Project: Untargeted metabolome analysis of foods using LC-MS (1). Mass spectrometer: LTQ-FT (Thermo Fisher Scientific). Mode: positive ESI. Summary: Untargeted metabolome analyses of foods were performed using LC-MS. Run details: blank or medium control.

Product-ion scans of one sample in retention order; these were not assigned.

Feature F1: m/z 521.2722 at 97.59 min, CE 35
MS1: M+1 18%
strong (>30%): 490.142
medium (5-30%): 369.988
weak (<5%): 323.037 488.658

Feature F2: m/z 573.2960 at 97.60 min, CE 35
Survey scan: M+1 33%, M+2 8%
strong (>30%): 489.016
medium (5-30%): 555.288 403.034 569.378 509.163

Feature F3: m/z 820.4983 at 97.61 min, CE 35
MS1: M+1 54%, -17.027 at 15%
strong (>30%): 803.336 699.297
medium (5-30%): 595.288 329.253 785.178
weak (<5%): 759.740

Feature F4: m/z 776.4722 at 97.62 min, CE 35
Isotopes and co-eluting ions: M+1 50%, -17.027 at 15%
strong (>30%): 760.336 656.293
medium (5-30%): 759.060 552.645 707.998 551.404
weak (<5%): 741.799

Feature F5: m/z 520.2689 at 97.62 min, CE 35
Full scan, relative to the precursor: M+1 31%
strong (>30%): 490.125
medium (5-30%): 293.053 369.266 489.085
weak (<5%): 502.522

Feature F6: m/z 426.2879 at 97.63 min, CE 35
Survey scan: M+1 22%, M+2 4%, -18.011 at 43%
strong (>30%): 408.195 398.154
medium (5-30%): 377.216 339.360 204.011 168.980 407.400 390.751 359.755 384.193 261.026 181.978 198.246 314.199 148.941 185.192 221.044 342.424 373.203 405.215 281.272 137.180 380.275 401.977 234.028 409.236
weak (<5%): 423.868 374.458

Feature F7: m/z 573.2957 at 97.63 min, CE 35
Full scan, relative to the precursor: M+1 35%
strong (>30%): 489.295
medium (5-30%): 383.415 555.297 336.337 281.266 491.028
weak (<5%): 311.021 541.827 443.331 368.918

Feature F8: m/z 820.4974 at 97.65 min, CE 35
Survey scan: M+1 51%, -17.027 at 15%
strong (>30%): 804.286 700.180 699.370 803.589
medium (5-30%): 759.823 697.557 402.166 716.511
weak (<5%): 612.337 397.327

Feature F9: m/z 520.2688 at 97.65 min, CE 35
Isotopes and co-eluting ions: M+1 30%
strong (>30%): 490.175
medium (5-30%): 383.336 485.084
weak (<5%): 369.406

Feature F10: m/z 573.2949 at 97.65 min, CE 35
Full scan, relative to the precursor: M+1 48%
strong (>30%): 489.066
medium (5-30%): 369.099 555.622 556.298 489.697

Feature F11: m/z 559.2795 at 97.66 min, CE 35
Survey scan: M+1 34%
strong (>30%): 489.237
medium (5-30%): 541.124 527.265
weak (<5%): 306.811 225.175

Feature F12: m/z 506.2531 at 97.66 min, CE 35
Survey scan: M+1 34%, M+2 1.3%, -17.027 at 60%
strong (>30%): 490.069 254.492
medium (5-30%): 369.782 199.720 491.555 447.629

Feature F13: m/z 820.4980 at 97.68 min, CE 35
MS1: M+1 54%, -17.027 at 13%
strong (>30%): 804.282 803.366 700.346 699.252
medium (5-30%): 478.387 329.291
weak (<5%): 682.173 611.253 715.295 596.206 760.378 548.849

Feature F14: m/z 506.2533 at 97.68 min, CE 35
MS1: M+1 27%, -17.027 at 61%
strong (>30%): 489.946
medium (5-30%): 491.010
weak (<5%): 488.283 471.407

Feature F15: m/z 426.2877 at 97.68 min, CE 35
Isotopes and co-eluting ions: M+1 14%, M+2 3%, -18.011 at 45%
strong (>30%): 408.313 279.130 384.935 245.248 205.928
medium (5-30%): 409.320 230.052 391.105 362.212 351.248 314.193 228.013 381.037 161.020 208.046 339.261 211.209

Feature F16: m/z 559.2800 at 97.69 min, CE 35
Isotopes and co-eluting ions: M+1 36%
strong (>30%): 489.350 541.647
medium (5-30%): 490.393 476.134
weak (<5%): 195.106

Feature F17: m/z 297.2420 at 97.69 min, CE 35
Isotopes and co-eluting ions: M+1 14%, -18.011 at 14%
strong (>30%): 279.183
medium (5-30%): 197.086 239.156 138.955 243.065 241.197 257.247
weak (<5%): 261.223 203.214 137.002

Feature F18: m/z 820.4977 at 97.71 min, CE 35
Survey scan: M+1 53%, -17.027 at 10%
strong (>30%): 804.273 803.279 699.139 700.276
medium (5-30%): 595.145 330.179 356.439 611.292 655.187 477.458 697.648 725.279 716.327 311.080 354.983 656.616 478.397 584.238
weak (<5%): 567.229 460.793 445.340

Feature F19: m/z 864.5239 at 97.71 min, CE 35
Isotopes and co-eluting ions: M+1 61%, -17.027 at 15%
strong (>30%): 847.315 743.244
medium (5-30%): 329.250 477.324
weak (<5%): 639.417 699.498 677.590 521.057 655.474 727.207 846.542

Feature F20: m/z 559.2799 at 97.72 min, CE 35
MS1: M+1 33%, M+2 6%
strong (>30%): 489.120 549.961 293.086 510.302
medium (5-30%): 541.181 209.132 369.226 516.625 469.151 425.170 542.227 409.097 399.366

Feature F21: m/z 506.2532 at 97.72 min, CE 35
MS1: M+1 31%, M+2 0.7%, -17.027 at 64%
strong (>30%): 490.148
medium (5-30%): 461.277 471.213 205.081 239.066 170.108
weak (<5%): 447.266

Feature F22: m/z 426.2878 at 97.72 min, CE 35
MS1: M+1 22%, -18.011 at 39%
strong (>30%): 407.933
medium (5-30%): 380.262 333.913 339.297 137.038 391.339 162.939 373.293 262.253 340.878 299.306 178.028 398.419 228.026 422.371 385.233
weak (<5%): 363.080 197.083 378.101

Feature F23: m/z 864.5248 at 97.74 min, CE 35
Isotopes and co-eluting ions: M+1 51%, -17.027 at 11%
strong (>30%): 847.346 743.211
medium (5-30%): 477.284 520.935 373.227 611.140 655.300 460.474 311.162 265.042
weak (<5%): 441.265 567.493 578.153 759.253 809.815 715.517

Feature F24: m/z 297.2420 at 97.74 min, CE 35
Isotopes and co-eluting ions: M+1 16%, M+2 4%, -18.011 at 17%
strong (>30%): 279.188
medium (5-30%): 239.183 197.094 139.051 276.113
weak (<5%): 109.022 254.986 177.225 243.236 261.087 169.001

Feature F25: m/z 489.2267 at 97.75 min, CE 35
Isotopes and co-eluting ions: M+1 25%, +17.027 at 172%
strong (>30%): 370.333 292.931 472.345 384.176 368.937
medium (5-30%): 232.020 467.093 383.229 233.072 179.161 448.916 247.116 294.144 210.127 267.173 230.016 191.135 248.052 228.839 332.222

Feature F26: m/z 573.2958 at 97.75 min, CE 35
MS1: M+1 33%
strong (>30%): 490.117 489.269 546.557 557.362 317.327 477.381 393.314
medium (5-30%): 508.496 443.543 397.775 473.467

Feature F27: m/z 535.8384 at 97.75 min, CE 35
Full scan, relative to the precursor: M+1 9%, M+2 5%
strong (>30%): 490.018
medium (5-30%): 517.524 370.104 384.198 294.344 249.289
weak (<5%): 499.185 265.898

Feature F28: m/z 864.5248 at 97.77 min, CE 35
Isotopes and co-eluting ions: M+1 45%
strong (>30%): 847.583 743.326
medium (5-30%): 373.129 639.417 405.498 447.198 828.977 444.680 329.207
weak (<5%): 846.413 521.299

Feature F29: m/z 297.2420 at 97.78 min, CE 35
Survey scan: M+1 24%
strong (>30%): 279.205
medium (5-30%): 196.885 239.139 139.067
weak (<5%): 253.201 237.138 109.104

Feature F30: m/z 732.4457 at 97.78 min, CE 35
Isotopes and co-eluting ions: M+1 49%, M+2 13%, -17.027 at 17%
strong (>30%): 715.327 611.343
weak (<5%): 713.741 463.402 375.252 503.573 287.141
